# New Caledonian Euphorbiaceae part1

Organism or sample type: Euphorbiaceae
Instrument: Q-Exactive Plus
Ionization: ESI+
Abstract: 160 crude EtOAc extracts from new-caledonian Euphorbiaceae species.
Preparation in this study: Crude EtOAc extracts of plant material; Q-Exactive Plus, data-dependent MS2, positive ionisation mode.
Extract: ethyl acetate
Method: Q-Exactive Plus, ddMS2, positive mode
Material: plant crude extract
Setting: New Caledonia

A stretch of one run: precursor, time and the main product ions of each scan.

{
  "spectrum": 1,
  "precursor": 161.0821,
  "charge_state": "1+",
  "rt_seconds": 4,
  "x": [54.034, 68.050, 79.030, 92.050, 93.045, 95.061, 96.045, 107.061, 108.056, 119.060, 120.056, 121.064, 134.071, 161.082],
  "ab": [111, 369, 62, 63, 647, 192, 287, 59, 52, 236, 819, 322, 183, 1000]
}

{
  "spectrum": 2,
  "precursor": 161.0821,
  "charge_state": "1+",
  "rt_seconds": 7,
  "x": [54.034, 67.030, 68.050, 79.030, 93.045, 95.061, 96.045, 107.060, 111.055, 119.060, 120.056, 121.064, 134.072, 161.082],
  "ab": [110, 84, 379, 101, 765, 209, 221, 88, 74, 212, 708, 263, 227, 1000]
}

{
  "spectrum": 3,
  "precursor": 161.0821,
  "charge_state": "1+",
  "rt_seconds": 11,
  "x": [54.035, 67.030, 68.050, 79.030, 92.050, 93.045, 95.061, 96.045, 111.055, 119.061, 120.056, 121.064, 134.071, 161.082],
  "ab": [141, 59, 391, 69, 61, 668, 113, 213, 55, 208, 763, 251, 159, 1000]
}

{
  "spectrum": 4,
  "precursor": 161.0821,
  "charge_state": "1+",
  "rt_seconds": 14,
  "x": [54.035, 68.050, 79.029, 92.050, 93.045, 95.061, 96.045, 108.056, 110.060, 119.060, 120.056, 121.064, 134.071, 161.082],
  "ab": [120, 354, 118, 129, 725, 178, 208, 49, 47, 151, 836, 222, 213, 1000]
}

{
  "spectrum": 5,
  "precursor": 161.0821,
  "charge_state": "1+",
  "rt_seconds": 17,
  "x": [54.034, 67.030, 68.050, 79.029, 92.050, 93.045, 95.061, 96.045, 107.061, 119.061, 120.056, 121.064, 134.071, 161.082],
  "ab": [118, 65, 373, 127, 48, 611, 175, 189, 50, 175, 790, 293, 131, 1000]
}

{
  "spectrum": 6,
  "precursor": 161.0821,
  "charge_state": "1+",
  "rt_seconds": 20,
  "x": [54.034, 68.050, 79.029, 92.050, 93.045, 94.040, 95.061, 96.045, 111.055, 119.061, 120.056, 121.064, 134.071, 161.082],
  "ab": [71, 380, 114, 122, 622, 61, 215, 233, 65, 178, 810, 306, 163, 1000]
}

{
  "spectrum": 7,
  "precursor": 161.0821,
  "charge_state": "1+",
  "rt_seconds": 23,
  "x": [54.035, 67.030, 68.050, 79.030, 92.050, 93.045, 95.061, 96.045, 108.056, 119.061, 120.056, 121.064, 134.071, 161.082],
  "ab": [109, 49, 370, 115, 52, 656, 143, 202, 51, 191, 794, 228, 172, 1000]
}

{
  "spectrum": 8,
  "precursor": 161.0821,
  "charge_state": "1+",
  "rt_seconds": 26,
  "x": [54.034, 65.006, 67.030, 68.050, 69.045, 79.030, 93.045, 95.061, 96.045, 119.061, 120.056, 121.064, 134.071, 161.082],
  "ab": [128, 121, 118, 395, 91, 127, 720, 232, 219, 187, 878, 275, 227, 1000]
}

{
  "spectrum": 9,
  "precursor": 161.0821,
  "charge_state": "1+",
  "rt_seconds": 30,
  "x": [54.034, 68.050, 69.045, 79.030, 92.050, 93.045, 95.061, 96.045, 111.056, 119.060, 120.056, 121.064, 134.071, 161.082],
  "ab": [99, 372, 73, 98, 48, 646, 126, 247, 100, 183, 824, 263, 173, 1000]
}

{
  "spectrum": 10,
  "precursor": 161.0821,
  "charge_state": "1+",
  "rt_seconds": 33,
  "x": [54.034, 68.050, 69.045, 79.030, 92.050, 93.045, 95.061, 96.045, 108.056, 119.060, 120.056, 121.064, 134.071, 161.082],
  "ab": [106, 290, 70, 141, 85, 646, 182, 249, 89, 173, 850, 226, 218, 1000]
}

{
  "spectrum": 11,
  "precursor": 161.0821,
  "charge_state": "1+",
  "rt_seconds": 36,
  "x": [54.034, 68.050, 79.030, 92.050, 93.045, 95.060, 96.045, 108.056, 111.056, 119.061, 120.056, 121.064, 134.071, 161.082],
  "ab": [125, 388, 112, 106, 611, 179, 226, 57, 101, 181, 695, 229, 142, 1000]
}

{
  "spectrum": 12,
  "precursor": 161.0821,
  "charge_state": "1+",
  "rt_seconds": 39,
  "x": [54.035, 67.030, 68.050, 79.030, 93.045, 95.061, 96.045, 107.061, 111.056, 119.060, 120.056, 121.064, 134.071, 161.082],
  "ab": [130, 54, 289, 99, 653, 230, 221, 50, 53, 189, 795, 294, 189, 1000]
}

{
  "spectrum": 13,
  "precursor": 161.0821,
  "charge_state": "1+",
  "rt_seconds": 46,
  "x": [54.035, 68.050, 69.045, 79.030, 92.050, 93.045, 95.061, 96.045, 111.055, 119.061, 120.056, 121.064, 134.071, 161.082],
  "ab": [127, 324, 129, 114, 58, 611, 198, 239, 55, 209, 850, 231, 121, 1000]
}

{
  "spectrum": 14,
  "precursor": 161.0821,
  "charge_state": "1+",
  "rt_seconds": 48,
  "x": [54.035, 68.050, 69.045, 79.030, 92.050, 93.045, 95.061, 96.045, 111.056, 119.061, 120.056, 121.064, 134.071, 161.082],
  "ab": [105, 383, 65, 145, 89, 619, 174, 250, 94, 177, 786, 318, 197, 1000]
}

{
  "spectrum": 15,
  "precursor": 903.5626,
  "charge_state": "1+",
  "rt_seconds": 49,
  "x": [459.217, 460.225, 461.231, 473.234, 492.252, 505.220, 515.243, 519.238, 520.245, 533.255, 547.273, 575.266, 606.284, 635.285],
  "ab": [315, 1000, 318, 187, 753, 258, 168, 881, 503, 399, 436, 298, 289, 228]
}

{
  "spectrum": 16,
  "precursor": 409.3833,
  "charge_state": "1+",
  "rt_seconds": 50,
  "x": [69.070, 81.070, 95.086, 107.086, 109.101, 111.117, 121.101, 123.117, 135.117, 137.132, 149.132, 163.148, 231.211, 271.242],
  "ab": [215, 527, 1000, 224, 586, 141, 315, 383, 287, 637, 323, 158, 306, 189]
}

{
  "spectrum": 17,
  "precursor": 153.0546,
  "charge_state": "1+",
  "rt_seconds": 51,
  "x": [71.930, 72.938, 79.055, 80.058, 95.050, 107.049, 108.053, 111.968, 123.008, 130.967, 135.044, 136.048, 148.977, 153.055],
  "ab": [38, 22, 338, 15, 20, 1000, 57, 12, 14, 71, 185, 11, 38, 144]
}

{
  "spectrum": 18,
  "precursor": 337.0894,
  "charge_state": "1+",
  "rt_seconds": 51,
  "x": [132.011, 150.952, 198.929, 208.884, 225.886, 337.089],
  "ab": [30, 39, 34, 39, 203, 1000]
}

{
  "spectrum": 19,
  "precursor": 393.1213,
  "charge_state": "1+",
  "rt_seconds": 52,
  "x": [63.886, 63.889, 63.998, 79.022, 80.987, 107.049, 135.044, 149.023, 149.035, 150.027, 153.010, 153.054],
  "ab": [219, 31, 27, 1000, 12, 62, 25, 79, 13, 55, 13, 219]
}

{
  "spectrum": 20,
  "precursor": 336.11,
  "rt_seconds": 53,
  "x": [88.048, 137.868, 150.951, 178.947, 225.886, 279.812, 336.105],
  "ab": [41, 43, 61, 50, 205, 52, 1000]
}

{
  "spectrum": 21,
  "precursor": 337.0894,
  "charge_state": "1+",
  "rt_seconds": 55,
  "x": [61.011, 150.951, 207.876, 225.885, 277.872, 337.085],
  "ab": [131, 112, 80, 343, 103, 1000]
}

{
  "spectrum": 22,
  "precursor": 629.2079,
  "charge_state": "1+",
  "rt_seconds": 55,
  "x": [61.029, 69.034, 79.055, 81.034, 85.029, 87.044, 97.029, 107.049, 109.029, 127.039, 135.044, 136.047, 145.049, 153.054],
  "ab": [34, 65, 94, 38, 541, 21, 135, 314, 47, 192, 1000, 45, 128, 309]
}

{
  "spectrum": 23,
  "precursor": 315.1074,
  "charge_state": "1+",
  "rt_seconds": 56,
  "x": [61.029, 64.030, 69.034, 79.055, 81.034, 85.029, 91.039, 91.055, 97.029, 107.049, 109.029, 127.039, 135.044, 153.055],
  "ab": [101, 84, 201, 312, 69, 795, 65, 97, 178, 740, 84, 159, 1000, 93]
}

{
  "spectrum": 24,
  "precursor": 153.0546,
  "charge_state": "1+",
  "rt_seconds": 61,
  "x": [79.055, 80.058, 81.070, 91.055, 95.050, 106.065, 107.049, 108.053, 109.065, 124.076, 134.060, 135.044, 136.047, 153.055],
  "ab": [294, 22, 23, 30, 15, 223, 1000, 89, 51, 18, 212, 351, 44, 82]
}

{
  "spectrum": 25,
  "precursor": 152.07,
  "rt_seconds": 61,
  "x": [79.055, 81.070, 91.055, 95.050, 106.065, 107.049, 108.053, 109.065, 124.076, 134.060, 135.044, 136.047, 152.071],
  "ab": [173, 23, 36, 9, 281, 740, 30, 60, 30, 295, 352, 17, 1000]
}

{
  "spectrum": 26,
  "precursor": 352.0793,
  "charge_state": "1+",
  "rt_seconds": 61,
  "x": [98.976, 116.986, 138.984, 219.016, 226.038, 237.028],
  "ab": [311, 122, 129, 1000, 141, 247]
}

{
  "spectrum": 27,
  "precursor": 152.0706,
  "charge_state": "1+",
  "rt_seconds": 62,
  "x": [79.055, 80.058, 81.070, 91.055, 95.050, 106.066, 107.049, 108.053, 109.065, 124.076, 134.060, 135.044, 136.048, 152.071],
  "ab": [286, 21, 26, 30, 20, 262, 1000, 99, 54, 27, 250, 365, 50, 788]
}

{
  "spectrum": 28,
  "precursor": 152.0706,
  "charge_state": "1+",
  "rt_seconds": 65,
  "x": [79.055, 81.070, 91.055, 95.050, 106.065, 107.049, 108.053, 109.011, 109.065, 123.008, 124.076, 134.060, 135.044, 152.071],
  "ab": [284, 17, 27, 22, 176, 1000, 19, 13, 40, 15, 16, 182, 341, 620]
}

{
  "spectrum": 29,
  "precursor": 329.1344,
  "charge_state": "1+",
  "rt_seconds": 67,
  "x": [57.034, 61.029, 69.034, 85.029, 91.039, 95.049, 97.029, 99.044, 109.029, 123.044, 127.039, 132.044, 133.048, 145.050],
  "ab": [17, 26, 33, 348, 22, 17, 97, 23, 23, 300, 95, 1000, 46, 81]
}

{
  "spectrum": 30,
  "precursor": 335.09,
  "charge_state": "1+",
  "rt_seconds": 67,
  "x": [123.044, 145.026, 146.029, 174.053, 185.042, 186.045, 212.053, 335.092],
  "ab": [92, 1000, 118, 28, 384, 38, 18, 59]
}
